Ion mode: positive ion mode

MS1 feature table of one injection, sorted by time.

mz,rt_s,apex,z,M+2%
544.455,1056,1.2e2,-,-
415.294,1056,1.1e2,-,-
682.581,1056,1.1e2,-,-
663.602,1056,1.1e2,-,-
696.585,1056,1.0e2,-,-
511.379,1056,7.4e1,-,-
472.374,1056,6.4e1,-,-
755.625,1056,5.8e1,-,-
447.360,1057,1.3e2,-,-
273.161,1057,1.2e2,-,-
655.535,1057,1.2e2,-,-
489.329,1057,1.2e2,-,-
516.426,1057,9.5e1,-,-
313.230,1057,9.1e1,-,-
547.365,1057,6.2e1,-,-
402.280,1057,5.8e1,-,-
689.654,1057,4.6e1,-,-
560.484,1057,1.5e2,-,-
834.643,1057,4.6e1,-,-
459.343,1058,1.4e2,1,-
642.551,1058,1.4e2,-,-
429.305,1058,1.3e2,-,-
533.356,1058,9.3e1,-,-
486.383,1058,7.0e1,-,-
359.229,1058,5.8e1,-,-
444.337,1058,5.3e1,-,-
413.262,1058,4.3e1,-,-
662.612,1058,1.4e2,-,-
446.320,1058,7.2e1,-,-
505.317,1058,4.7e1,-,-
418.307,1058,4.4e1,-,-
773.229,1058,4.4e1,-,-
660.605,1059,1.0e2,-,-
462.374,1059,8.0e1,-,-
661.614,1059,7.9e1,-,-
229.135,1059,4.8e1,-,-
510.463,1059,1.5e2,-,-
625.525,1059,1.2e2,-,-
703.543,1059,1.2e2,-,-
725.611,1059,8.4e1,-,-
